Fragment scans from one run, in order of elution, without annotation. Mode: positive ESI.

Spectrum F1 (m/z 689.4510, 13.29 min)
81.0764 (2),
101.0645 (1),
133.0854 (1),
195.0083 (1),
236.1180 (1),
237.9756 (1),
239.1534 (1),
283.2494 (1),
340.2607 (1),
348.1852 (1),
360.2153 (1),
398.2292 (1),
407.2383 (1),
415.2520 (1),
577.1783 (2),
644.1795 (1),
677.9917 (1),
689.4587 (100)

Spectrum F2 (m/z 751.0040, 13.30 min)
80.9518 (4),
173.1178 (2),
180.9936 (2),
251.2011 (2),
338.0352 (2),
427.3069 (3),
502.2218 (2),
580.4094 (3),
658.3021 (4),
672.9188 (2),
696.4806 (3),
707.4623 (3),
722.9448 (2),
735.5162 (2),
736.8521 (2),
751.0098 (100)

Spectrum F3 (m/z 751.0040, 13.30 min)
105.0557 (3),
233.1823 (2),
245.1870 (2),
311.2913 (2),
328.1347 (3),
333.2125 (2),
379.0067 (2),
389.2024 (3),
454.3250 (3),
468.2936 (2),
562.4732 (3),
567.0549 (2),
624.3804 (3),
634.4297 (2),
645.6122 (5),
645.9600 (4),
724.9784 (3),
751.0081 (100)

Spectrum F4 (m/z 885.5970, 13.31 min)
178.1109 (2),
197.1122 (1),
243.1538 (1),
244.1607 (1),
441.0344 (1),
457.1368 (2),
507.3588 (2),
509.2870 (1),
566.4430 (2),
581.3896 (1),
619.2937 (1),
622.4756 (1),
651.4351 (1),
740.9301 (2),
795.4651 (1),
845.5480 (1),
868.8663 (1),
885.5912 (100)

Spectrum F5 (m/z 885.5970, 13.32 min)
104.1352 (1),
159.1320 (2),
214.1307 (1),
233.1835 (1),
302.7032 (1),
389.3354 (1),
440.3420 (1),
472.0957 (1),
555.2968 (1),
645.5115 (1),
678.4496 (1),
689.6474 (3),
695.4427 (1),
767.3052 (1),
834.8698 (1),
840.5419 (1),
880.6546 (2),
885.5915 (100)

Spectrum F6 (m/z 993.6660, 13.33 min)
159.1432 (30),
266.1500 (33),
375.1424 (33),
446.8262 (31),
545.3714 (70),
893.5339 (44),
923.1046 (38),
935.3649 (31),
962.6341 (39),
975.6501 (28),
981.7151 (100),
981.9448 (28),
989.5203 (28)

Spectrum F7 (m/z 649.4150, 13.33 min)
64.9795 (95),
113.0965 (31),
135.0851 (36),
161.1181 (41),
264.2747 (51),
278.1995 (30),
287.1552 (100),
293.1637 (36),
361.2239 (48),
399.3598 (30),
401.3374 (49),
587.5205 (30),
609.5081 (43),
623.1770 (30)

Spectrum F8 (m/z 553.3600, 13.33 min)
103.0769 (93),
115.0850 (82),
222.9180 (43),
225.0972 (41),
239.1647 (41),
282.2867 (45),
288.1701 (48),
299.2608 (57),
327.1983 (52),
327.2148 (100),
355.0739 (68),
385.2151 (75),
473.3551 (45),
513.4014 (41)

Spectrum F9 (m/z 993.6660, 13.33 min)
155.1797 (53),
177.1711 (60),
231.1472 (56),
287.1320 (47),
439.9709 (81),
507.3058 (70),
583.1250 (42),
664.4952 (100),
703.4207 (44),
726.9752 (56),
872.6501 (44),
878.1457 (47),
952.0171 (42),
952.9792 (44)

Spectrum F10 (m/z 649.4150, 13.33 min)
109.1030 (18),
126.0515 (10),
157.1235 (11),
284.7154 (9),
334.1805 (10),
357.2285 (9),
410.2748 (11),
539.3356 (8),
559.4293 (10),
567.9788 (13),
592.4560 (12),
608.3187 (9),
630.9843 (9),
631.3467 (9),
640.1710 (13),
644.2792 (13),
649.4196 (100)

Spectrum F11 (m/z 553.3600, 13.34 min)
81.0362 (57),
158.0996 (50),
159.1127 (50),
240.2481 (72),
253.1956 (50),
257.1972 (60),
271.1702 (52),
273.1836 (72),
280.2652 (55),
297.2448 (77),
309.2083 (90),
327.2019 (82),
377.2712 (60),
379.2403 (80),
389.2425 (52),
394.1215 (92),
447.3519 (50),
459.3207 (100)

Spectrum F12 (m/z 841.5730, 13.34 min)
158.0996 (3),
159.1458 (4),
175.1344 (2),
179.1179 (3),
186.1019 (3),
214.1334 (3),
235.1632 (2),
244.2861 (3),
244.7666 (2),
326.1947 (2),
329.2029 (2),
362.1901 (2),
425.3274 (3),
475.2809 (3),
619.4335 (5),
722.5535 (3),
785.5134 (3),
841.5678 (100)

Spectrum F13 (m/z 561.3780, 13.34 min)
109.1069 (68),
173.0202 (79),
173.1011 (71),
217.1939 (75),
249.1085 (64),
255.2263 (82),
287.0342 (64),
321.2287 (100),
343.1876 (100),
394.1124 (89),
436.3121 (89),
494.3490 (64),
539.3871 (86)

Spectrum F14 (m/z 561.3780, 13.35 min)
123.1210 (28),
127.0181 (30),
129.0237 (27),
221.0224 (86),
231.9901 (100),
279.2328 (28),
389.3492 (28),
395.0941 (48),
419.3769 (31),
439.7968 (40),
439.8082 (27),
473.3837 (46),
475.2407 (28),
486.2392 (46),
517.2815 (32),
521.3633 (35),
521.9844 (80),
544.2949 (28)

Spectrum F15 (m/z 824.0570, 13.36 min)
174.1205 (26),
196.0990 (39),
536.4033 (26),
537.4688 (31),
552.5104 (26),
602.8340 (26),
614.5779 (29),
648.1288 (43),
741.4805 (26),
743.9648 (100),
821.6418 (29)

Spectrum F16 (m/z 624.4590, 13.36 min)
113.0946 (26),
167.1267 (21),
173.1221 (24),
191.1411 (19),
233.1751 (18),
264.9708 (18),
267.1946 (17),
343.2097 (20),
358.1655 (17),
456.2340 (25),
457.2111 (21),
563.3210 (20),
568.3264 (37),
574.1291 (19),
589.4782 (26),
596.3430 (20),
597.1736 (19),
624.4531 (100)

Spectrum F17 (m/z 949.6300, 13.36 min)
115.0727 (2),
117.1000 (5),
295.1060 (3),
417.2111 (2),
547.3893 (2),
599.3754 (2),
703.1420 (5),
750.6702 (3),
759.0322 (2),
807.4669 (3),
850.8461 (2),
865.4968 (2),
866.9238 (2),
904.9554 (3),
908.9903 (5),
935.5303 (6),
949.6299 (100)

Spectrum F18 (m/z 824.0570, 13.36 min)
59.0501 (2),
117.0963 (2),
245.1426 (3),
275.2144 (3),
295.6912 (3),
371.2464 (2),
575.5230 (2),
604.8954 (2),
617.8493 (2),
625.3309 (2),
696.4273 (2),
824.0599 (100)

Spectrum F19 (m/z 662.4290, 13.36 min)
95.0857 (50),
99.0784 (50),
261.0985 (53),
271.1705 (92),
273.0715 (58),
307.2710 (56),
339.1839 (69),
376.1793 (67),
491.3018 (100),
525.2978 (56),
581.9792 (50),
607.4030 (56),
625.3887 (50),
647.3941 (53),
662.4339 (61)

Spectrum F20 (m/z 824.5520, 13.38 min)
127.1486 (3),
166.0877 (3),
178.0584 (3),
227.2019 (2),
231.1609 (3),
273.1915 (4),
327.2398 (3),
505.3484 (2),
536.3498 (2),
727.9710 (2),
737.5524 (2),
740.4552 (3),
762.5729 (2),
789.5532 (5),
824.5606 (100)

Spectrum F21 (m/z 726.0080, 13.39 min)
117.0904 (48),
157.1019 (51),
157.1126 (45),
173.1301 (25),
175.1361 (29),
186.1195 (100),
187.1316 (27),
206.1445 (44),
215.1456 (53),
233.1753 (24),
371.2533 (24),
389.2504 (36),
390.2537 (27),
447.2903 (23),
485.3354 (31),
621.4073 (24),
628.7378 (34),
686.4523 (27)

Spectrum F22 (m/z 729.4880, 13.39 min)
87.0173 (1),
215.1233 (1),
283.2662 (1),
387.2287 (1),
412.3361 (1),
474.2625 (1),
484.8114 (1),
561.3026 (2),
578.3886 (1),
589.2981 (2),
623.3802 (1),
628.4359 (2),
702.4752 (2),
729.4974 (100)

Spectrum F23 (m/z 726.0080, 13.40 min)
81.0709 (18),
117.0893 (31),
117.0976 (38),
186.1212 (100),
186.1319 (38),
233.1798 (24),
235.1603 (18),
244.1672 (20),
254.1658 (18),
371.2480 (30),
387.2307 (20),
447.2867 (35),
505.3341 (26),
563.3716 (29),
621.4050 (20),
679.4605 (26),
680.4614 (19),
710.5043 (20)

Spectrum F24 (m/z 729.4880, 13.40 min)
97.1000 (2),
108.0843 (1),
173.1149 (2),
303.2098 (7),
346.2220 (2),
404.2304 (2),
425.3558 (2),
427.3606 (1),
487.2991 (1),
493.3638 (2),
530.3176 (1),
535.4789 (3),
535.5165 (2),
549.4961 (1),
667.6172 (3),
729.4973 (100)

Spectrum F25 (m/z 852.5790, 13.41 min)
223.0647 (2),
275.1074 (2),
371.9968 (2),
430.1127 (3),
435.0280 (3),
499.2802 (2),
516.3893 (4),
521.3604 (2),
523.8547 (2),
577.3770 (2),
606.3043 (2),
667.4379 (2),
709.4967 (3),
716.8063 (2),
733.7551 (2),
772.7399 (2),
829.2783 (2),
852.5709 (100)

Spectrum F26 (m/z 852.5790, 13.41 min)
99.0822 (3),
155.1117 (2),
288.1685 (4),
373.1103 (3),
381.3250 (2),
429.2852 (2),
464.8271 (2),
468.1308 (2),
478.8680 (3),
480.3131 (2),
565.4456 (4),
615.3562 (2),
772.1112 (2),
774.5205 (2),
794.9640 (4),
812.9650 (2),
823.1635 (3),
852.5785 (100)

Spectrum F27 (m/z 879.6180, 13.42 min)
133.0874 (58),
223.1472 (94),
227.1520 (67),
227.1905 (64),
251.1626 (100),
281.1809 (67),
289.2159 (67),
363.2304 (56),
512.8547 (75),
547.3401 (69),
554.4039 (56),
575.4255 (81),
589.3959 (89),
605.4061 (97),
619.4244 (56),
795.5629 (69),
817.0286 (64),
871.1251 (89)

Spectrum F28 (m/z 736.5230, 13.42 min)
108.0878 (50),
117.0912 (55),
210.1126 (50),
292.7181 (61),
353.2390 (66),
356.1382 (50),
541.4537 (63),
565.4565 (50),
571.3002 (50),
591.4202 (61),
648.4186 (53),
650.5020 (53),
658.6010 (66),
674.4358 (58),
691.9915 (55),
719.3052 (53),
719.5826 (100),
731.0193 (55)

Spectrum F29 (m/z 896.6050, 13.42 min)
241.1444 (4),
284.2764 (8),
345.2766 (6),
448.2915 (4),
464.0161 (4),
510.7044 (7),
520.3680 (4),
571.4155 (5),
630.3486 (11),
756.6216 (6),
798.5994 (4),
840.5897 (4),
856.9470 (4),
857.0000 (6),
862.6916 (7),
896.5949 (100)

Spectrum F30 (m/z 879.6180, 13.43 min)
113.0631 (24),
115.0735 (26),
117.0976 (61),
176.1287 (26),
243.1621 (45),
301.7059 (100),
310.1979 (31),
334.2533 (27),
390.2746 (39),
397.2862 (42),
447.2894 (39),
513.3572 (34),
519.1136 (29),
649.4316 (29),
680.4764 (31),
738.5184 (25),
844.5458 (37),
879.6295 (34)

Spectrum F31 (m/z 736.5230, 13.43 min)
117.0912 (37),
175.1303 (35),
233.1767 (35),
253.1549 (32),
291.2288 (40),
321.2780 (35),
440.1974 (35),
489.7921 (81),
589.4377 (100),
604.4456 (77),
605.3826 (39),
620.4288 (42),
652.8954 (58),
690.3640 (35),
704.4307 (33),
707.9053 (33),
718.5465 (63),
736.5287 (40)

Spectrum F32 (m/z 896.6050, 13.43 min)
123.0407 (4),
153.1322 (4),
185.1124 (8),
273.1799 (6),
283.2831 (6),
303.2072 (5),
377.9315 (4),
395.2269 (4),
486.2371 (4),
488.1280 (4),
766.0124 (6),
788.5544 (3),
813.5251 (4),
821.5240 (4),
839.4661 (3),
854.9519 (13),
896.5996 (100)

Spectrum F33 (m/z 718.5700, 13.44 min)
100.1136 (7),
203.1334 (8),
259.1509 (9),
272.2650 (13),
373.2428 (8),
406.1534 (9),
447.2918 (7),
458.2407 (12),
463.3229 (12),
538.5056 (41),
538.5258 (100),
539.5237 (38),
539.5355 (16),
549.1718 (15),
556.5352 (84),
557.5337 (57),
557.5547 (12),
672.4398 (7)

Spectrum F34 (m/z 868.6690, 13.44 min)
87.0451 (10),
145.1005 (7),
227.2002 (17),
227.2134 (20),
337.9077 (10),
359.2208 (11),
491.0883 (15),
502.3574 (8),
535.3906 (8),
590.2267 (8),
596.8943 (7),
670.3583 (11),
684.3018 (10),
715.2351 (11),
795.5833 (7),
828.8140 (8),
868.6699 (100)

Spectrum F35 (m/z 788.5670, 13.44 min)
186.1274 (11),
204.1498 (5),
264.2676 (5),
290.0632 (5),
291.2209 (6),
301.1333 (7),
324.7160 (6),
389.2551 (5),
391.2643 (5),
504.2878 (6),
519.3784 (5),
572.5928 (7),
603.3080 (8),
672.4859 (8),
679.4852 (5),
767.0793 (6),
779.5083 (8),
788.5676 (100)

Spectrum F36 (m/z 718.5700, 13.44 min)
119.1037 (7),
223.0812 (23),
276.2519 (6),
301.0875 (11),
313.2583 (8),
341.2107 (6),
461.1004 (6),
510.4841 (6),
538.5149 (100),
538.5452 (9),
539.5267 (63),
556.5245 (19),
556.5506 (30),
557.5247 (8),
557.5458 (12),
621.4731 (9),
639.5026 (6),
645.4462 (6)

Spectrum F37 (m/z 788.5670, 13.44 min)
108.0810 (6),
117.0931 (8),
117.1041 (5),
176.1388 (6),
233.1737 (10),
282.0520 (11),
360.2554 (5),
390.2289 (5),
393.7964 (10),
427.3241 (7),
513.2039 (6),
543.6185 (24),
545.3994 (5),
568.8607 (6),
574.3619 (7),
609.7359 (7),
679.4754 (12),
788.5608 (100)

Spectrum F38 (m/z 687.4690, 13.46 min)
89.0598 (43),
89.0667 (85),
133.0872 (56),
133.0945 (56),
279.0943 (46),
289.2308 (74),
295.2132 (48),
309.1949 (83),
331.1815 (52),
398.2964 (43),
423.3058 (65),
503.3319 (100),
515.3589 (80),
545.4464 (46),
577.3568 (54),
613.1055 (98),
660.3956 (41),
665.0818 (50)

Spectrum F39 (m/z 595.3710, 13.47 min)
117.0876 (93),
179.1282 (93),
203.1786 (67),
235.1528 (67),
255.2388 (89),
311.3198 (74),
312.1343 (67),
312.3018 (70),
313.2770 (74),
383.3176 (81),
393.3783 (100),
399.1539 (81),
405.3368 (70),
537.4063 (89)

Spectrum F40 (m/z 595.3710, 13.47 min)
177.1611 (44),
197.1157 (44),
223.0616 (51),
328.3386 (49),
329.3467 (100),
329.3596 (46),
392.9150 (46),
501.4084 (56),
504.3065 (44),
514.9619 (80)

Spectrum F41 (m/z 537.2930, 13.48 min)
263.2475 (7),
273.9166 (8),
282.0478 (7),
282.2613 (7),
283.0519 (7),
283.1672 (10),
300.3097 (7),
344.3476 (9),
397.1479 (10),
397.1661 (39),
398.1581 (12),
415.7376 (7),
467.1898 (7),
467.2365 (100),
477.4434 (8),
493.4657 (7),
519.2963 (9),
537.2897 (7)

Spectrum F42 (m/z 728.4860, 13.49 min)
111.0439 (15),
175.1281 (16),
182.1027 (17),
237.9349 (17),
305.1837 (18),
334.2592 (23),
403.2387 (16),
455.3730 (17),
474.4604 (21),
499.9242 (17),
514.3731 (17),
549.3578 (23),
577.4935 (17),
605.4016 (17),
614.4005 (21),
633.9857 (21),
710.5875 (37),
728.4767 (100)

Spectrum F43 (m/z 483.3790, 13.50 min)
89.0604 (78),
98.9840 (23),
105.0444 (24),
133.0853 (38),
188.0513 (24),
215.1290 (39),
257.1301 (23),
311.3082 (24),
338.3501 (23),
423.1589 (27),
442.2901 (100),
442.3067 (81),
442.4282 (72),
443.2196 (39),
443.3008 (24),
443.3103 (43),
452.3364 (40),
466.4133 (26)

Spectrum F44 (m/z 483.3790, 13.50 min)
95.0529 (14),
97.1020 (12),
133.0883 (12),
134.0971 (27),
177.1157 (11),
227.0317 (13),
248.1154 (11),
263.1469 (11),
277.1196 (16),
283.1764 (18),
315.1685 (13),
434.0505 (13),
441.2971 (25),
442.1805 (16),
442.2963 (36),
442.3185 (100),
443.3329 (29),
466.4433 (28)

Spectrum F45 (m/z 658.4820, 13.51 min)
87.0386 (33),
117.0981 (41),
175.1374 (100),
177.1136 (56),
183.2138 (36),
259.1577 (40),
309.1821 (31),
393.2194 (44),
442.3173 (67),
459.2944 (36),
460.2787 (36),
460.3027 (34),
483.3171 (43),
576.9824 (50),
613.4270 (44),
617.4479 (30),
618.9623 (36),
641.4879 (44)

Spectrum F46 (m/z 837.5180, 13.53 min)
117.0913 (9),
219.1250 (5),
295.1044 (4),
297.1124 (8),
299.2653 (5),
348.2433 (5),
355.0840 (8),
356.0775 (6),
357.0725 (8),
359.0692 (8),
375.1264 (5),
419.2744 (6),
420.7348 (7),
537.4140 (7),
639.3042 (10),
670.9152 (5),
801.4939 (5),
837.5123 (100)

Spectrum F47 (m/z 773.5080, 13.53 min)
89.0657 (77),
117.0940 (47),
146.1157 (66),
158.9043 (43),
166.0908 (43),
166.1251 (57),
211.2074 (49),
255.2291 (51),
261.7056 (43),
283.2620 (100),
289.1672 (89),
370.4030 (70),
535.7554 (66),
542.3017 (40),
544.4174 (43),
546.4455 (43),
671.4745 (45),
681.4647 (49)

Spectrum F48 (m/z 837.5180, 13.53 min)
145.1018 (2),
155.1445 (10),
227.1998 (3),
282.0429 (2),
284.0437 (4),
308.1217 (2),
357.0628 (2),
396.1122 (3),
431.2070 (3),
537.4734 (3),
548.2980 (2),
579.1130 (2),
582.1320 (4),
605.3289 (2),
656.4189 (3),
710.3871 (3),
733.4566 (2),
837.5162 (100)

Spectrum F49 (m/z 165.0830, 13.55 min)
83.0609 (13),
84.0486 (8),
91.0554 (4),
107.0589 (8),
107.0654 (9),
109.0677 (6),
122.1005 (12),
124.0888 (100),
151.0967 (5)

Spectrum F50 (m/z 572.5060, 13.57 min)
109.1057 (6),
147.0276 (4),
241.1238 (5),
252.2632 (11),
264.2726 (17),
265.2514 (5),
272.2564 (12),
282.2747 (31),
282.2879 (42),
301.2964 (6),
311.2752 (6),
314.2704 (6),
537.4951 (10),
554.5154 (100),
554.5536 (11),
555.5074 (7),
555.5269 (14),
555.5503 (10)

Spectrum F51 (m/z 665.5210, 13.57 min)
117.0945 (100),
171.1385 (47),
175.1336 (39),
266.2113 (37),
369.1337 (44),
377.3304 (77),
379.3399 (51),
379.7489 (60),
384.1558 (33),
438.8402 (42),
549.7628 (44),
554.2144 (32),
589.4962 (32),
592.4919 (33),
605.3878 (49),
620.5351 (39),
629.5488 (33),
629.6276 (46)

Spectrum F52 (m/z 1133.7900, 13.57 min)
99.0826 (100),
493.2415 (66),
517.5046 (97),
594.5260 (66),
777.7122 (66),
882.0974 (83),
947.5743 (100),
980.1292 (62),
1022.9923 (62),
1056.7694 (66),
1094.0194 (72)

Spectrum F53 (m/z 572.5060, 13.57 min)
109.1071 (11),
166.1261 (9),
187.9713 (9),
193.0439 (9),
254.2538 (8),
272.2570 (19),
282.2726 (38),
282.2851 (85),
300.2847 (11),
300.2961 (16),
310.2792 (12),
326.2782 (9),
373.2407 (10),
536.5016 (40),
536.5262 (8),
554.5024 (40),
554.5213 (100),
555.5145 (50)

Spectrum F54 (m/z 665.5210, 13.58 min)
117.0868 (5),
118.0896 (4),
141.1208 (4),
157.1261 (4),
173.1532 (5),
175.1408 (9),
225.1658 (5),
228.2066 (9),
280.1988 (7),
311.0730 (4),
355.2444 (11),
381.2721 (5),
448.4203 (5),
500.3471 (4),
512.8079 (4),
555.5585 (6),
557.5402 (6),
665.5291 (100)

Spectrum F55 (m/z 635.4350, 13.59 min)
116.0863 (33),
175.1336 (22),
183.0643 (55),
194.1220 (24),
199.1646 (36),
253.1744 (21),
259.1588 (29),
355.0808 (100),
395.3314 (26),
519.3868 (21),
576.5340 (24),
599.5161 (24),
608.3765 (29),
618.5281 (34)

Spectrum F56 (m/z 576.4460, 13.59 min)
97.1010 (14),
105.0026 (100),
111.1279 (14),
113.1358 (12),
119.0311 (10),
123.0138 (11),
124.0071 (8),
169.1959 (8),
185.1931 (10),
227.2139 (10),
291.2108 (24),
345.1891 (11),
345.2091 (25),
363.3723 (9),
377.2646 (17),
430.2528 (10),
535.2452 (8),
576.4492 (19)

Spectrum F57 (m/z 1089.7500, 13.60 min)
552.8281 (67),
692.2748 (85),
712.2939 (100),
840.1242 (78),
960.5099 (70),
1022.6778 (96),
1062.6490 (85),
1071.3030 (93),
1082.0970 (93)

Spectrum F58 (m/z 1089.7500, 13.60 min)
118.1096 (60),
175.1363 (49),
260.1638 (67),
264.2201 (51),
359.2364 (49),
484.3303 (44),
553.9664 (47),
661.3241 (56),
859.3542 (42),
868.0702 (67),
976.7191 (56),
1008.4336 (42),
1038.1869 (42),
1070.6887 (100)

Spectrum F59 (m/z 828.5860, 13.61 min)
99.0787 (22),
115.0752 (43),
115.0852 (25),
175.1336 (28),
215.1465 (23),
215.1755 (22),
215.2244 (64),
259.1791 (29),
261.1958 (35),
261.2259 (35),
288.6924 (23),
331.2274 (23),
388.9469 (28),
417.3884 (39),
419.2718 (45),
501.1505 (46),
540.4492 (53),
828.5776 (100)

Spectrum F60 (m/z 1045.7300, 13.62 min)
106.0502 (80),
236.0609 (90),
300.2288 (63),
607.2382 (100),
670.4728 (80),
712.2393 (87),
766.4308 (60),
878.4847 (60),
1026.8245 (83),
1026.9233 (67)

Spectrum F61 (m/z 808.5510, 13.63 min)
175.1303 (6),
233.1734 (13),
253.1307 (14),
368.4215 (5),
676.4866 (9),
708.4839 (5),
743.4625 (7),
778.3646 (5),
790.6223 (8),
791.7281 (7),
794.2776 (6),
801.5536 (5),
808.5407 (100)

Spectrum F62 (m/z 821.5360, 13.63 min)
100.1211 (9),
165.0969 (4),
232.1286 (4),
234.1820 (5),
239.1353 (3),
337.2314 (4),
359.3139 (5),
361.3232 (3),
379.0677 (3),
390.1579 (3),
415.0268 (4),
476.8361 (8),
637.2471 (4),
721.4351 (4),
723.5431 (5),
786.4772 (6),
787.6575 (4),
821.5438 (100)

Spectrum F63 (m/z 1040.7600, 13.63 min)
227.2063 (22),
253.1325 (7),
255.2211 (13),
255.2318 (5),
282.0582 (19),
287.1638 (5),
429.0957 (10),
686.6783 (6),
700.9415 (5),
763.5250 (12),
812.5195 (5),
1023.7429 (6),
1040.7623 (100)

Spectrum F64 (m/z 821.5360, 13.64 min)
99.0864 (37),
191.0745 (79),
212.1385 (26),
279.1519 (26),
297.2452 (31),
312.3583 (100),
377.1623 (27),
435.3148 (28),
436.3463 (63),
564.5043 (65),
600.6343 (27),
653.4131 (26),
695.9482 (26),
717.5580 (29),
729.6371 (27),
758.6435 (27),
781.8083 (31),
784.5551 (29)

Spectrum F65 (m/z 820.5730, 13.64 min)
225.2231 (70),
264.1740 (78),
291.2141 (54),
312.2959 (49),
393.2343 (49),
435.3194 (51),
549.4785 (49),
637.3881 (49),
653.4156 (70),
664.4399 (54),
676.3544 (65),
700.4705 (62),
736.8820 (49),
738.9626 (68),
773.5815 (100),
775.5881 (54),
820.5699 (92)

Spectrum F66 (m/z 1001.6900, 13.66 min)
358.0530 (1),
371.0941 (1),
372.0906 (1),
509.5850 (1),
517.3304 (1),
580.0988 (1),
583.7056 (1),
630.8378 (1),
636.0354 (1),
755.2846 (1),
757.5197 (1),
771.2407 (1),
791.0219 (1),
906.2688 (1),
917.8090 (1),
962.8602 (1),
984.7185 (1),
1001.6788 (100)

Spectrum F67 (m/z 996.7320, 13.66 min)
227.1988 (6),
228.2001 (4),
255.2355 (11),
256.2352 (3),
355.0842 (4),
370.8147 (7),
371.0972 (7),
402.8862 (3),
412.3180 (4),
457.3709 (5),
702.1776 (5),
748.9387 (3),
949.6190 (4),
955.1320 (3),
996.7271 (100)

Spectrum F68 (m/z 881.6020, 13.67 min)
181.1241 (12),
207.2113 (17),
315.2022 (10),
385.0986 (8),
452.0255 (7),
474.3080 (9),
728.4900 (7),
795.9705 (9),
797.5909 (8),
837.5853 (14),
879.0218 (7),
881.6005 (100)

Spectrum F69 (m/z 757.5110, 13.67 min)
115.0727 (5),
149.1014 (12),
211.0879 (5),
231.1687 (6),
281.0370 (6),
281.0498 (12),
379.2518 (5),
393.2504 (5),
415.0371 (9),
430.2162 (5),
439.3156 (5),
469.3361 (5),
484.3665 (5),
588.4460 (5),
600.1073 (12),
632.9756 (12),
657.5157 (10),
757.5126 (100)

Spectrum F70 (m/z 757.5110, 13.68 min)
99.0816 (6),
108.0868 (5),
124.1135 (7),
204.1553 (7),
281.0451 (6),
281.0595 (6),
293.1761 (6),
295.1032 (5),
309.2432 (4),
341.0259 (6),
383.1992 (4),
451.3378 (8),
504.1243 (5),
520.5246 (9),
676.9340 (5),
754.4771 (6),
757.5086 (100)

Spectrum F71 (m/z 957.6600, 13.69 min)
159.1304 (1),
243.1512 (1),
568.3291 (1),
645.9466 (1),
659.5073 (1),
670.6761 (1),
677.4897 (2),
736.0600 (1),
776.2584 (1),
939.8794 (1),
957.6516 (100)

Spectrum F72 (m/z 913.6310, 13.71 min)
117.0889 (1),
117.0963 (1),
273.1797 (1),
666.4475 (2),
851.6674 (2),
868.3839 (2),
895.9073 (2),
913.6227 (100)

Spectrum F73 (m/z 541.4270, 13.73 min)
89.0638 (100),
99.0838 (29),
99.1248 (45),
133.0826 (29),
133.0967 (45),
161.0865 (40),
205.1273 (31),
254.2908 (54),
283.1803 (37),
284.2691 (54),
317.1837 (31),
327.2055 (29),
376.2573 (62),
421.2188 (32),
442.8002 (32),
482.4023 (38),
523.2999 (40)

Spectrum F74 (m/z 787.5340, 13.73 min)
124.0845 (1),
124.0900 (1),
201.1469 (1),
206.1571 (1),
303.1735 (1),
464.3047 (1),
591.4771 (1),
707.7723 (1),
725.5840 (1),
758.8597 (1),
787.5411 (100)

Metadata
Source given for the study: cover crops
Preparation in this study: Root exudates analyzed by UPLC coupled to Xevo G2-XS Q-TOF mass spectrometer in fast DDA mode.
Sample: material: root exudate
Dataset: CoverCrop RootExudates LCMS/MS DDA
Accession: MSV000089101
